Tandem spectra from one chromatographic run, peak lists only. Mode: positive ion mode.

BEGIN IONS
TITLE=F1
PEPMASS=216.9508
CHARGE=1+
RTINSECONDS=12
197.9416 100
84.9597 59
196.9437 37
216.9504 27
179.9311 25
178.9331 18
207.9258 12
167.9419 10
169.9468 9
188.9554 7
102.9702 7
185.9391 7
149.9306 5
206.9659 5
105.0031 5
208.9440 5
206.9284 4
168.9507 4
192.9822 4
151.9363 3
86.9926 3
59.9408 3
186.9493 3
194.9714 3
150.9386 3
212.9379 3
113.9094 3
132.9658 2
END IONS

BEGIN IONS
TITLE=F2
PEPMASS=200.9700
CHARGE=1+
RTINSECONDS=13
190.9883 100
200.9725 26
162.9935 23
134.9986 21
172.9778 14
191.9892 13
153.0091 9
84.9597 5
116.9881 5
144.9831 3
163.9944 3
135.9994 2
END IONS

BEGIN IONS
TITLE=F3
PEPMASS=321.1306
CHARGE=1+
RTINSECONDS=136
321.1302 100
257.1167 10
263.1511 8
127.0195 8
311.1724 8
250.0486 8
121.0648 8
306.7598 7
52.0070 5
END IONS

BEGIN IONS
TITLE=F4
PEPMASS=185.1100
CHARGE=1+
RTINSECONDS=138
84.9597 100
162.0071 23
143.9962 17
102.9700 10
111.0808 5
93.0362 5
56.9650 4
97.0652 4
END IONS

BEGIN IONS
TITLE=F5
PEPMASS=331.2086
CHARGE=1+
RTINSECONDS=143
331.2094 100
191.2359 3
67.9988 2
66.9906 2
END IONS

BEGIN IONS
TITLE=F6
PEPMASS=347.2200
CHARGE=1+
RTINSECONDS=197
347.2192 100
80.9477 15
108.9022 6
201.1301 6
72.9372 5
END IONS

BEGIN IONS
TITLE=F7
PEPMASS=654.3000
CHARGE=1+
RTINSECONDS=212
184.0732 100
146.9814 51
518.3217 28
86.0964 26
313.2724 26
459.2479 9
642.4647 7
508.0796 7
554.9852 6
76.9751 6
292.2462 5
129.8992 5
END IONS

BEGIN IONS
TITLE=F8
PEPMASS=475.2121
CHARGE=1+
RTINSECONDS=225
475.2116 100
172.9521 48
228.9788 37
154.9414 36
210.9679 35
457.2006 27
433.2045 21
415.1920 8
136.9310 8
62.9087 7
453.4746 6
56.0853 5
END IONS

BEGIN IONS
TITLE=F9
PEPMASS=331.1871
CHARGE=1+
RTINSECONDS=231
331.1872 100
313.1759 8
88.0757 7
END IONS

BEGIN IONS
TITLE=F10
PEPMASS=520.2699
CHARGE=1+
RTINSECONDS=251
477.2281 100
172.9521 42
210.9673 41
154.9413 35
228.9777 22
136.9308 21
459.2175 16
520.2662 14
192.9576 9
197.9833 9
478.2303 8
190.9626 8
138.1594 5
495.2379 5
441.2783 5
73.0540 4
62.8979 4
END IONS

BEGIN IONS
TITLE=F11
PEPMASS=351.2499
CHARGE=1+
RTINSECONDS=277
351.2503 100
90.9765 11
282.9028 4
73.8862 2
55.9927 2
END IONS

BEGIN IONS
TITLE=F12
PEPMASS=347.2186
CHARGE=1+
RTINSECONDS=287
347.2192 100
329.2078 76
80.9480 35
330.2123 5
289.0882 5
85.0067 5
234.7993 4
307.3453 4
82.0090 4
140.1874 4
END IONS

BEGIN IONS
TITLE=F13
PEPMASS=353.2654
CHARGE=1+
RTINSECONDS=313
353.2655 100
95.0159 31
131.0887 12
313.2917 11
77.0054 10
331.2989 9
75.0262 9
117.0728 9
111.1159 8
307.6841 7
117.1181 7
70.0437 7
61.0107 6
END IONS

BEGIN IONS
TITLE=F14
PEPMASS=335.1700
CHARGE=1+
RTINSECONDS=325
335.1659 100
333.1505 32
331.1352 9
283.1138 8
237.0565 3
255.0674 3
281.0972 3
72.9372 3
128.9623 2
55.9348 2
227.0516 2
END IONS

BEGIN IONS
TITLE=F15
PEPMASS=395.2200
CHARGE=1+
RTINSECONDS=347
331.1767 100
189.0052 81
173.0105 76
349.1873 70
174.9891 68
313.1662 46
158.9947 43
116.9716 38
177.0056 36
145.0157 26
185.0103 13
116.9841 13
170.9946 13
330.1794 13
187.0272 12
191.0209 12
203.0210 11
209.0825 11
195.0677 10
130.9997 9
167.0368 8
313.2000 8
143.0001 8
199.0262 8
153.0193 7
END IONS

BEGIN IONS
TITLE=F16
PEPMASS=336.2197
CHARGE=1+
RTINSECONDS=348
313.2039 100
331.2150 31
295.1922 20
314.2054 10
336.2214 5
332.2190 4
248.1474 3
218.8684 3
180.0099 3
END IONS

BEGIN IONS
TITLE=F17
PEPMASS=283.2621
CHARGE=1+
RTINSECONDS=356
69.0702 100
240.2683 90
83.0857 88
88.0755 87
57.0701 71
283.2608 69
81.0702 65
231.8991 65
80.9473 64
109.1011 56
71.0859 55
END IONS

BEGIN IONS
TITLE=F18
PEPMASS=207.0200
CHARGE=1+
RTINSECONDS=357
115.9639 100
133.9744 30
184.0013 14
165.9910 9
165.1136 7
156.9903 5
84.9596 5
116.9718 2
190.0971 2
END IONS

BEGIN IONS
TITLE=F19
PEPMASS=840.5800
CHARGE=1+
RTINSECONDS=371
184.0729 100
86.0964 30
146.9814 19
341.3032 6
106.0587 6
549.5432 5
585.1658 5
138.0014 5
230.1334 5
246.1202 5
211.8369 5
END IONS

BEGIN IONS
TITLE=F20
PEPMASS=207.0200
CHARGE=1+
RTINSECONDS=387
115.9639 100
133.9743 26
184.0013 14
84.9596 13
165.9907 9
143.9966 6
165.1133 6
156.9906 5
116.9719 3
END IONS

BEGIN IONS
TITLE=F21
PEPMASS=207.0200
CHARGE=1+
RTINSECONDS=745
115.9639 100
133.9743 30
165.1133 16
184.0011 12
165.9910 8
148.0869 6
116.9720 5
156.9902 3
166.0976 2
190.0960 2
END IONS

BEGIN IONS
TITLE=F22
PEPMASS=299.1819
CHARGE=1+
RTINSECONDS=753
299.1837 100
90.9767 41
112.9867 7
79.9225 7
176.1623 6
279.2838 6
189.1278 6
106.9088 6
53.9259 5
END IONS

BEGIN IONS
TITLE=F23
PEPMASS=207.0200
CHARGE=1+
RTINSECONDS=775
115.9639 100
133.9742 24
165.1134 16
184.0012 10
165.9907 7
148.0869 3
156.9904 3
116.9722 3
166.0965 2
80.9480 2
END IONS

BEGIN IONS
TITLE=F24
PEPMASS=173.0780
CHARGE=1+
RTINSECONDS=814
173.0782 100
132.0804 4
83.9631 2
118.9665 2
105.8770 2
89.0707 2
END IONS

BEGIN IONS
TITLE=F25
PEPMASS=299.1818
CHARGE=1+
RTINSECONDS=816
299.1824 100
90.9765 6
162.9971 5
130.0944 5
74.0830 5
77.9025 5
END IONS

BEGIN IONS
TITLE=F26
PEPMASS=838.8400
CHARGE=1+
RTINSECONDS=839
226.9512 100
158.9638 63
90.9764 56
184.0728 27
362.9255 10
836.3657 7
477.4585 7
207.9969 6
291.7643 6
110.8414 6
53.9748 5
END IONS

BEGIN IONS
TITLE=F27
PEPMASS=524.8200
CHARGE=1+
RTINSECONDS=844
184.8887 100
252.8759 75
320.8653 34
383.1616 5
323.7342 5
232.1651 5
204.8748 4
182.9202 4
151.1492 4
78.1006 4
83.9535 3
58.9417 3
END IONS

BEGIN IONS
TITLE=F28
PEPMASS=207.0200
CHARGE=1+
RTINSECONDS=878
115.9638 100
133.9743 26
184.0011 12
165.9907 7
156.9905 4
116.9721 4
END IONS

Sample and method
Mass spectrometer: Q Exactive
This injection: run type: blank
Study: ABX 3D Mouse Plates 22-28
